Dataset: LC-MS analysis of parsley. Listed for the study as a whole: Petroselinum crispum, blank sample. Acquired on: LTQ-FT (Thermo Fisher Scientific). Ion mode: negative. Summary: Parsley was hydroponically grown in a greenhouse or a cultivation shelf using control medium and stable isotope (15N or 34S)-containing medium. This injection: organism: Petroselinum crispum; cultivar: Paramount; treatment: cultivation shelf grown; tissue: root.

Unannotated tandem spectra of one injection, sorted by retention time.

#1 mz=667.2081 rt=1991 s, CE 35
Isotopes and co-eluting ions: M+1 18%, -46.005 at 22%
strong (>30%): 505.0956 581.3094 587.4409 620.8431 623.3857 649.2326
medium (5-30%): 235.2151 401.2038 425.1979 433.2298 443.5067 461.0139 466.9689 475.0874 477.1531 489.4716 515.1957 529.4157 551.3214 557.8354 576.8592 580.3859 592.3609 605.0348 631.6171 646.1612 647.5099 651.6100

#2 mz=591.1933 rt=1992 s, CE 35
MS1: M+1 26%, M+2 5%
strong (>30%): 179.0535 411.3491 531.2032 573.3823
medium (5-30%): 175.0107 217.1002 221.0697 235.0680 337.3088 349.2422 389.2698 391.1722 393.2594 410.6971 415.3307 461.1846 462.0864 473.3935 501.6045 511.0997 513.2047 545.1803 547.1488 555.3321 572.3504
weak (<5%): 467.1432 495.2059 561.4695

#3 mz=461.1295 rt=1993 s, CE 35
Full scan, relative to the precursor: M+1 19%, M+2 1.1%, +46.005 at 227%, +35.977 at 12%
strong (>30%): 293.0818 294.1169 372.2157
medium (5-30%): 149.0241 167.0349 167.9944 232.9412 234.0430 239.1311 275.1743 299.0226 300.1862 341.1690 342.1148 371.1120 401.0721 402.1074
weak (<5%): 149.9741 177.0455 191.0624 209.0829 240.1505 241.1026 276.1668 330.1754 378.0140 417.7547 444.3994

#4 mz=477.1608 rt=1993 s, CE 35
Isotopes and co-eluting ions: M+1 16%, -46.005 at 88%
strong (>30%): 431.6744 432.3265 434.2678 459.5184 460.4049
medium (5-30%): 250.9555 280.8807 292.9089 310.0784 316.3049 317.0503 359.2696 376.1983 394.0995 397.2143 399.9948 418.2931 438.2598 440.2819 455.7104 456.6939 461.1975
weak (<5%): 203.0285 294.2385 358.3882 391.2686 392.3199 406.3004

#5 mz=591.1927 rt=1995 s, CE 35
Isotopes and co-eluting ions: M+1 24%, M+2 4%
strong (>30%): 179.1002 411.2028 531.3113 573.2506
medium (5-30%): 174.9828 235.2398 253.0815 349.2357 393.3286 401.1872 455.2681 461.1249 462.2119 473.3616 485.4496 546.1793 547.3091 555.2770 558.8192 559.4197
weak (<5%): 189.0311 221.2406 369.3348 400.1938 428.2803 529.1710 556.1360 571.2360

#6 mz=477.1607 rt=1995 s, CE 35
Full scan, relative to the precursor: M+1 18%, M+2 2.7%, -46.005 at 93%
strong (>30%): 431.2682 432.2232 460.2266
medium (5-30%): 142.9073 208.1856 253.2538 261.1132 271.1172 280.1700 282.2480 306.0299 320.3622 327.8074 345.0190 382.3335 386.4126 392.4774 394.0907 412.2002 415.4413 416.3654 419.3170 428.2906 434.3361 442.3562 457.8527 458.5045 459.5179

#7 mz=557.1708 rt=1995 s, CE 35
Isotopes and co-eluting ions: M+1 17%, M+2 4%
strong (>30%): 349.0805 513.3819
medium (5-30%): 377.2679 435.1439
weak (<5%): 301.2079 375.1974 378.2626 479.2561 495.4455 497.2037 508.8403 510.4744 511.3511 518.9252 527.5405 539.2289

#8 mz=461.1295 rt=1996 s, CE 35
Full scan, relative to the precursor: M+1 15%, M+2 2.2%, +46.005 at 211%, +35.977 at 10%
strong (>30%): 167.0063 293.1235 294.1744 372.0346 401.1818 402.2292
medium (5-30%): 149.0544 168.0846 190.9811 233.1703 234.1059 239.0941 298.9389 300.0319 341.2899 371.1111 416.1447
weak (<5%): 179.0063 200.0714 209.0634 240.1313 275.0620 275.9738 375.1984 376.1442 418.1106 443.1130 444.2300

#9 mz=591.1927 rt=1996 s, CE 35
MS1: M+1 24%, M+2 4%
strong (>30%): 179.1111 411.2189 573.2285
medium (5-30%): 174.9476 367.0287 412.2604 473.3217 504.0353 531.2892 532.4105 548.5047 559.3682 574.2895
weak (<5%): 180.0640 192.9406 221.2307 222.2770 253.1325 349.0923 403.7786 463.2905 474.4153 485.2938 497.1957 511.1492 513.4520 523.5556 562.2052

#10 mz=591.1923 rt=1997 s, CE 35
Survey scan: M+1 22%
strong (>30%): 179.1010 411.2108 573.2802
medium (5-30%): 174.9390 221.0589 349.2923 350.2237 401.3164 412.3339 473.2532 531.3137 532.4283 548.2454 574.3605
weak (<5%): 180.1216 235.0138 253.1646 306.1396 367.1975 383.3790 393.3427 414.8860 458.2618 485.1476 511.3367 555.3154 556.3572 559.4635

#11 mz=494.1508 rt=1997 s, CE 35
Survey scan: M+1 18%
strong (>30%): 431.2769
medium (5-30%): 149.1112 187.1256 190.9468 233.0410 293.0693 331.2692 337.0217 378.1436 422.2245 433.3128 448.3685 449.3656 450.1803 457.9107 475.3187 476.1639 478.9981
weak (<5%): 189.1711 211.1499 253.0847 254.0149 254.8753 285.2728 374.1167 403.7558 406.3136 414.0788

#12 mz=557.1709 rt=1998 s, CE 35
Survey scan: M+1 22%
strong (>30%): 513.2907
medium (5-30%): 349.0790 511.0189
weak (<5%): 232.0856 497.2695 539.2516

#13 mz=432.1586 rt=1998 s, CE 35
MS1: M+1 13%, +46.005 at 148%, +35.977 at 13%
strong (>30%): 148.9328 299.1127
medium (5-30%): 130.9182 142.9423 160.8861 178.9555 191.0161 220.7668 250.9624 300.1776 385.2930
weak (<5%): 124.9821 149.9843 191.9315 252.0995 293.1623 413.2588 414.2282

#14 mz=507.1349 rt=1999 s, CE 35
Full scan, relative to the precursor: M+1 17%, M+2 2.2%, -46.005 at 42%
strong (>30%): 461.3026
medium (5-30%): 345.1666 386.0108 420.2903 463.1643 489.3023
weak (<5%): 171.9527 215.1189 239.2899 293.2813 302.9460 331.3176 367.3954 371.1602 411.1274 415.3855 419.1595 453.7396 468.9641 471.2908

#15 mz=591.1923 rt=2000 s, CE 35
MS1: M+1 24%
strong (>30%): 179.0590 411.1668 531.2111 573.1964
medium (5-30%): 174.9970 180.1325 221.1123 235.1382 337.2641 349.1933 393.1111 412.3005 532.3176 546.1426 574.3384
weak (<5%): 217.0861 222.0725 351.3235 367.2173 400.9514 473.3053 474.5525 511.2972 529.4364 548.3364 555.2681 556.1968 559.2759

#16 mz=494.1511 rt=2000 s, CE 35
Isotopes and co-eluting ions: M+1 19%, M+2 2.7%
strong (>30%): 431.2478 448.3387
medium (5-30%): 149.1011 191.0778 270.9520 293.1436 325.0075 331.4016 332.3603 342.2598 346.1127 347.3295 373.3099 375.0215 405.9348 411.0368 419.2219 428.3913 433.3351 449.2638 450.1867 475.1730 476.1020 477.1761
weak (<5%): 257.1961 341.3996 362.2003 414.3043

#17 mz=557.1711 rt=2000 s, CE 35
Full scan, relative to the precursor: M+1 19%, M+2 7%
strong (>30%): 513.3753
medium (5-30%): 348.9335 512.7082 537.4781 539.4742
weak (<5%): 323.2324 376.3240 377.2528 393.2406 441.0015 453.3795 459.0196 477.2039 479.3303 483.2375 497.2815 511.1533 538.3681

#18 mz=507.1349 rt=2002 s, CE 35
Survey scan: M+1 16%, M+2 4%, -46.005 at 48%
strong (>30%): 345.3217 461.2414
medium (5-30%): 343.0327 463.2041
weak (<5%): 169.0910 252.0186 289.0840 297.2703 329.0417 330.0436 331.1491 347.1790 375.0797 401.1407 405.4348 417.4655 443.0054 471.1415 472.3391 489.1953 491.4082

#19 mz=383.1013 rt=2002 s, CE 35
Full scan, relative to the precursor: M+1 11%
strong (>30%): 120.9323 221.1366 323.0848
medium (5-30%): 203.0381 293.1060 337.2701
weak (<5%): 220.1829 338.2263 339.2756 366.2802

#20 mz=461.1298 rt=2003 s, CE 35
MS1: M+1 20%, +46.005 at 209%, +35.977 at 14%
strong (>30%): 293.1770 371.1992 401.2356
medium (5-30%): 148.9761 167.0675 209.0804 220.7909 232.9592 239.0388 299.2230 341.3277 415.0475 417.1380
weak (<5%): 152.0533 153.0176 161.0781 191.0666 275.1443 281.0030 285.1669 377.0789 399.0429 442.4595

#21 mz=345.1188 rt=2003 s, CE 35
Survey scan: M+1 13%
strong (>30%): 299.1374
medium (5-30%): 259.0540
weak (<5%): 301.2320 330.2454

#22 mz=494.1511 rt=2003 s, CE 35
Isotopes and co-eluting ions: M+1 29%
strong (>30%): 431.0630
medium (5-30%): 330.9909 332.2462 341.1321 388.4166 405.1459 406.1309 420.2094 448.1449 475.4097 476.2625
weak (<5%): 149.0367 191.2080 233.0669 262.9641 313.2431 317.0763 322.1061 361.9731 373.1377 374.0410 407.3915 414.2375 418.3488 418.9690 449.1900 450.3618

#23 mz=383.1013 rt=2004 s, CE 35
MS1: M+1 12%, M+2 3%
strong (>30%): 120.8796 221.0818
medium (5-30%): 203.0605 323.1895 337.1825
weak (<5%): 365.2743

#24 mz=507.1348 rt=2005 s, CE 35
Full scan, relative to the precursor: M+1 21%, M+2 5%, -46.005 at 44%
strong (>30%): 461.2156
medium (5-30%): 345.2690
weak (<5%): 463.2018

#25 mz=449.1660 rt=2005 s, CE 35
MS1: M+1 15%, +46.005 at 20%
strong (>30%): 403.2554 405.0315
medium (5-30%): 152.9218 251.2182 287.1032 317.1772 334.8051 361.0832 377.2664 429.4110 431.1658
weak (<5%): 126.9204 153.9960 155.0474 223.2220 267.1756 281.2630 287.9843 297.8325 300.9927 325.2039 329.2308 335.4086 344.9924 369.3839 379.2907 389.2585 402.2794

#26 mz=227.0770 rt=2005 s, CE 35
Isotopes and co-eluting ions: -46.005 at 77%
strong (>30%): 181.0162
weak (<5%): 183.1340 209.0897

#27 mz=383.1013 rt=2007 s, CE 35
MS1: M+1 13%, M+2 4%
strong (>30%): 120.9365 221.0856
medium (5-30%): 203.0732 323.1015
weak (<5%): 293.1628 337.2592

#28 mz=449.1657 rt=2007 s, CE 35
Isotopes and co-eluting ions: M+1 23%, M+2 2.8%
strong (>30%): 403.2599 405.1917
medium (5-30%): 152.9773 155.0951 251.1149 335.2599 363.2043 380.9330 431.3625
weak (<5%): 177.0878 237.2179 243.2102 244.1656 317.1341 345.0626 361.1595 402.1744 406.2798 413.2982

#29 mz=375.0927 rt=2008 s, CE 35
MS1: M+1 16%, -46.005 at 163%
strong (>30%): 173.0049 213.0704 327.2583 331.1883 357.1202 360.2565
medium (5-30%): 110.9719 151.1084 156.0037 169.0717 179.0343 182.9252 198.0145 203.9842 225.1466 255.2861 258.2346 259.1011 260.0619 268.8723 309.3621 312.1393 315.1455 325.3041 329.1291 339.3893 343.1039 345.2591

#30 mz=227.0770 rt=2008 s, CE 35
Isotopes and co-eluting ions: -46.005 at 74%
strong (>30%): 181.0016
weak (<5%): 183.1133 209.0610

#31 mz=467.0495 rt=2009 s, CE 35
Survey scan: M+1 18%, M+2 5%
strong (>30%): 381.1375 423.1490
weak (<5%): 431.2589 449.2168

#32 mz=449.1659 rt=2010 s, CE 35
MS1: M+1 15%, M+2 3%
strong (>30%): 405.1080
medium (5-30%): 152.9460 271.2671 335.2867 361.3876 381.1031 403.2068 431.1418
weak (<5%): 154.9761 178.9526 223.1957 245.1047 251.1671 267.2355 268.1688 272.2059 305.9913 343.2596 352.8002 363.3004 429.4743

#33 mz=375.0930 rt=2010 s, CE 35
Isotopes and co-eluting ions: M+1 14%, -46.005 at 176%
strong (>30%): 172.9353 213.1799 327.1879 331.2036 357.1418 360.2198
medium (5-30%): 110.9680 123.0220 169.0642 198.0293 204.1609 242.9725 255.1691 257.2348 259.2072 294.0325 301.3109 306.8705 309.0892 312.1660 315.2170 329.1863 345.0527 353.3290
weak (<5%): 167.1556 195.1071 282.8048 331.8275

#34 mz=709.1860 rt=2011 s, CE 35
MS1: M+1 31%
strong (>30%): 665.2504
weak (<5%): 519.4282 677.3405 691.4932

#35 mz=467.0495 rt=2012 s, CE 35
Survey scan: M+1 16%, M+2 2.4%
strong (>30%): 381.1284 423.1108
weak (<5%): 449.0722

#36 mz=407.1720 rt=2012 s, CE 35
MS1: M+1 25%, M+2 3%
strong (>30%): 203.1115 361.2331
medium (5-30%): 241.0441 389.2368
weak (<5%): 319.1744 327.1684 346.9980 363.2536

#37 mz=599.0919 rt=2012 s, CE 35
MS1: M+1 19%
strong (>30%): 513.2319 555.1671
weak (<5%): 391.1977

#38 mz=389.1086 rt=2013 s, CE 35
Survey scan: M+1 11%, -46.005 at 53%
strong (>30%): 343.1820
weak (<5%): 227.0023 329.2867 371.2573

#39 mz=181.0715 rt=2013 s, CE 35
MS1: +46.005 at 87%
strong (>30%): 100.9964 118.8539 163.0414
medium (5-30%): 58.9431 70.9620 88.9247 112.9243 130.9922 142.9303 148.9971 160.9453
weak (<5%): 72.9785 84.9229 87.0222 114.9901 136.9956

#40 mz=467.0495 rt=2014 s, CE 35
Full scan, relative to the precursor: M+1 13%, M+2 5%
strong (>30%): 381.1463 423.1393
medium (5-30%): 449.1014

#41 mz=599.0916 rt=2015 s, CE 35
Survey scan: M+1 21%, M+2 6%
strong (>30%): 513.1751 555.1600
weak (<5%): 391.2056 581.1812

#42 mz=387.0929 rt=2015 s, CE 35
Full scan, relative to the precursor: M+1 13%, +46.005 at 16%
strong (>30%): 225.0588 341.2423
medium (5-30%): 163.0609 180.9492 207.2411 209.9470 266.9891 343.1412 369.2617
weak (<5%): 135.0882 145.0909 203.1189 241.1412 255.0528 327.1416 351.4201 355.8027 370.4368

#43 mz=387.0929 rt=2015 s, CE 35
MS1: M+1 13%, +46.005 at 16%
strong (>30%): 343.1284
weak (<5%): 227.0102 345.1565

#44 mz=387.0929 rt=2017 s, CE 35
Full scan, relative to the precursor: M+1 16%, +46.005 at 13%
strong (>30%): 225.1002 341.2054
medium (5-30%): 145.0760 163.0140 207.0042 210.0399 229.1710 249.1310 324.6942 343.2084 356.2035 360.0522 369.2671
weak (<5%): 183.2139 188.9465 191.0096 194.9479 214.1511 231.2027 264.9675 297.0820 299.1797 327.3239 357.1554 370.2343

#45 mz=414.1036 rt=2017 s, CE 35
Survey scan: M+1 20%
strong (>30%): 136.0607 252.0944
medium (5-30%): 207.9304 234.0781 396.1167
weak (<5%): 136.9440 297.7997 299.2273

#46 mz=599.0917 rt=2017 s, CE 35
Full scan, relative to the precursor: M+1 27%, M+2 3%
strong (>30%): 513.1942 555.1707
weak (<5%): 391.0970

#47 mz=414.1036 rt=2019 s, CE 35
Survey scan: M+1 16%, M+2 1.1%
strong (>30%): 136.0692 252.0693
medium (5-30%): 208.0648 234.1044 396.2097
weak (<5%): 118.0242 136.9493 190.1125 298.0118 352.1824

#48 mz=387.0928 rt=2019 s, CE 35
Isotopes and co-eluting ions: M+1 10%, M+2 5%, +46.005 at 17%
strong (>30%): 225.1026 341.2102
medium (5-30%): 163.0401 181.0144 207.1476 209.9313 256.0107 281.1181 343.1577 369.2782
weak (<5%): 119.0844 134.9940 154.8869 169.0848 179.1798 182.8092 195.0242 201.0708 249.3072 267.1339 300.2994 313.0983 351.2745 371.4131

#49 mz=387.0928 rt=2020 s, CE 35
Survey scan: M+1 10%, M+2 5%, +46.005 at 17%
strong (>30%): 343.1145

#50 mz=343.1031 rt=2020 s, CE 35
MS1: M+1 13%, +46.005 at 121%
strong (>30%): 123.9285 139.0077
medium (5-30%): 120.9567 123.0162 181.0199 202.9771 223.0811 283.2050
weak (<5%): 149.0173 264.9263

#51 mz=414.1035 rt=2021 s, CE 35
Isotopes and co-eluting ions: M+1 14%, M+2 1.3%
strong (>30%): 135.9566 252.0571
medium (5-30%): 208.0436 234.0559 396.2433
weak (<5%): 137.0169 190.0578 297.7242
